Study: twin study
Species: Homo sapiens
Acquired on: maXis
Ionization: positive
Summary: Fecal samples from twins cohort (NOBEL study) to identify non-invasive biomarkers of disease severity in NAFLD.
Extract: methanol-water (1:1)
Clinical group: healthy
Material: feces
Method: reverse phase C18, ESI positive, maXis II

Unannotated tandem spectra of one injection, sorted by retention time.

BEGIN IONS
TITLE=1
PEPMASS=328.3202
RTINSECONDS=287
81.0636 8
83.0846 7
97.9915 6
127.1447 9
159.0220 9
211.2037 6
232.9806 6
242.9322 8
245.2332 7
246.8782 5
264.2660 6
280.2984 5
286.0041 8
292.3008 7
309.0463 7
310.3109 100
311.3098 32
328.3226 73
END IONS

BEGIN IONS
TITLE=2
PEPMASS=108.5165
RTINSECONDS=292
76.9988 10
82.0126 10
86.0042 28
86.9995 16
95.0097 5
96.0075 100
END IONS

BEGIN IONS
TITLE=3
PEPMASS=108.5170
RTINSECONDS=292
86.0091 13
87.0033 100
95.0144 25
96.0095 48
97.0061 10
104.0362 9
104.9981 9
END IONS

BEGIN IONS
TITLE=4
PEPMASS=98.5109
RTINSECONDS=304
87.0048 100
88.0030 32
88.9519 70
96.0091 68
97.0095 48
END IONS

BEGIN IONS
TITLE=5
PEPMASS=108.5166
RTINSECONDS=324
87.0024 99
96.0096 23
98.0032 30
99.0160 32
105.0133 100
106.0344 31
END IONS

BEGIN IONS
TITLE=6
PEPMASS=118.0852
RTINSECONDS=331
76.9284 12
113.9640 11
118.0849 100
END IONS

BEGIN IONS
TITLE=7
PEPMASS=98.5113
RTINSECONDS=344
77.9978 19
80.9675 12
82.9975 22
86.0066 18
87.0026 100
88.0035 57
96.0070 24
97.0071 33
END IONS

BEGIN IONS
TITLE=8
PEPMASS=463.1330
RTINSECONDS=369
91.0592 18
137.0074 17
173.0131 14
207.0288 18
223.0614 66
224.0650 23
225.0432 100
226.0442 22
227.0223 29
228.0244 22
266.9931 17
268.9788 22
283.0322 40
297.0885 14
299.0615 99
300.0386 13
300.0667 20
355.0789 23
END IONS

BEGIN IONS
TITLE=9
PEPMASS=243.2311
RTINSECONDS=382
85.0980 12
96.0885 8
103.0732 9
145.1249 9
153.1283 5
173.1521 9
178.9817 7
180.9876 7
191.1764 8
200.9872 8
205.1831 6
208.8684 8
213.8883 7
218.9467 6
218.9920 8
223.2141 8
238.8791 9
243.2334 100
END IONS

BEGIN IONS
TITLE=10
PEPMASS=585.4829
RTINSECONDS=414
81.0688 11
99.0429 8
121.0715 6
123.0366 8
135.1140 6
171.0319 7
179.0837 6
183.1170 6
185.1255 7
225.1628 8
237.1174 6
279.9004 8
296.2371 7
297.1241 12
303.2339 12
349.1158 7
386.3140 7
585.4865 100
END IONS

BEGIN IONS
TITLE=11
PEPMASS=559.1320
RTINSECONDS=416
223.0679 4
224.0624 5
225.0623 4
226.0570 3
227.0397 3
229.0184 2
245.2273 2
297.0835 2
299.0611 2
300.0596 3
301.0605 4
356.0703 3
357.0688 9
358.0801 2
371.1021 2
372.1011 6
373.0994 7
559.1328 100
END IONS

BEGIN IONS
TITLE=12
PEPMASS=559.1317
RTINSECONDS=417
223.0657 5
224.0674 2
225.0577 6
226.0390 3
227.0414 3
286.9987 3
297.0802 2
299.0582 3
301.0623 3
355.0726 3
356.0678 3
357.0688 7
358.0810 2
371.0987 4
372.1023 4
373.1018 4
548.5394 3
559.1319 100
END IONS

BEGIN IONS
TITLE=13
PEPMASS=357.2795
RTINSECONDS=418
93.0685 7
97.1099 5
107.0833 6
109.1001 8
115.9576 5
121.1030 5
127.0768 5
143.1001 6
145.1001 6
149.1378 9
161.1317 8
163.1519 12
218.9856 5
229.1524 9
247.1632 5
248.1809 6
355.2741 10
357.2810 100
END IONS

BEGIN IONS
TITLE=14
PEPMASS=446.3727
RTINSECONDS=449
119.0937 7
121.0645 9
136.0885 22
137.0957 20
147.1168 7
149.0901 8
163.1521 7
164.0846 33
165.0905 98
166.0925 19
177.0918 14
192.1055 9
205.1198 13
329.2516 9
371.2953 12
427.3519 30
428.3651 100
429.3701 42
END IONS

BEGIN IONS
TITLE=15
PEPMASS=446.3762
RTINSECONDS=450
117.0715 6
119.0833 7
126.0673 8
132.0541 6
136.0852 16
137.0943 12
163.1039 6
164.0891 16
165.0901 89
177.1270 6
205.1191 10
219.1416 9
331.2606 9
400.3560 7
412.9473 9
427.3622 34
428.3692 100
429.3685 29
END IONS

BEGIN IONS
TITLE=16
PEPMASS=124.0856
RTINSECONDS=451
113.0472 8
124.0857 100
END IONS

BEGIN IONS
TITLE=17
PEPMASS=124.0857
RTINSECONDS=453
84.0565 6
97.0761 5
124.0863 100
END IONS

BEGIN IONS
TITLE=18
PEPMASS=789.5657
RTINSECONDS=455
123.0402 2
148.0031 1
171.0486 1
175.9889 2
197.1333 2
247.1615 2
357.2790 4
358.3027 1
397.2739 24
397.3282 2
398.2749 3
415.2800 19
415.3280 2
416.2805 7
418.3015 1
433.2990 4
603.2632 1
789.5673 100
END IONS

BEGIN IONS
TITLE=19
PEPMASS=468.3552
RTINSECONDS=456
165.0948 5
186.0641 5
231.1026 5
299.2540 5
306.2921 5
311.2446 6
326.0839 7
339.1675 7
339.2957 8
397.2210 6
413.3512 5
426.0683 6
426.3705 6
447.4296 5
465.3761 18
466.2923 6
466.3756 16
468.3540 100
END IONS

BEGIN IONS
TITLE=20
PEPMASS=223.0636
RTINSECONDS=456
120.0554 17
140.9604 9
143.0718 17
150.1049 18
153.9572 13
162.9650 15
169.0366 10
178.9642 13
207.0303 78
208.0322 11
209.0080 35
209.0311 13
223.0634 100
END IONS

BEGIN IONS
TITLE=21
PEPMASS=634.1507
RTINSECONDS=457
191.0022 11
223.0647 8
224.0643 11
225.0424 30
226.0450 11
227.0409 18
269.9938 10
284.0455 7
285.0114 11
300.0652 8
302.0679 8
357.0649 9
358.0616 8
372.1167 10
374.1082 11
432.1144 7
448.1418 6
634.1469 100
END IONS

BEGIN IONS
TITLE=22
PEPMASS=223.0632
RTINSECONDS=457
75.0241 35
133.0213 21
135.0308 21
137.0069 31
172.9777 19
178.9640 16
198.9615 27
207.0201 18
208.0383 29
209.0146 100
211.8112 14
214.9767 31
223.0621 65
END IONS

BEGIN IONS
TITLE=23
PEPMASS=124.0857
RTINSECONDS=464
107.0600 9
124.0854 100
END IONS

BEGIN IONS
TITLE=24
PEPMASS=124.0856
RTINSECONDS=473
83.0557 7
107.0560 6
116.9755 11
124.0854 100
END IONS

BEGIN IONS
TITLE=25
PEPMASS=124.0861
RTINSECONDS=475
115.9678 4
124.0848 100
END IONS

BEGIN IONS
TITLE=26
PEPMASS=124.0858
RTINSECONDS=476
112.0373 6
124.0877 100
END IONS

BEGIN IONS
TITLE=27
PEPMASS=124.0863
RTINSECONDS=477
115.9668 7
124.0857 100
END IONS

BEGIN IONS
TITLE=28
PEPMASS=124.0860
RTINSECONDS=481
123.0428 8
123.0868 5
123.1174 5
124.0293 12
124.0852 100
END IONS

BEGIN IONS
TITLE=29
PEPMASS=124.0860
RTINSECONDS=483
123.0767 8
123.0917 8
123.9644 5
124.0373 11
124.0868 100
END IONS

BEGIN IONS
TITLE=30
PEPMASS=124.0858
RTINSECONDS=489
82.9361 5
84.0546 4
124.0861 100
END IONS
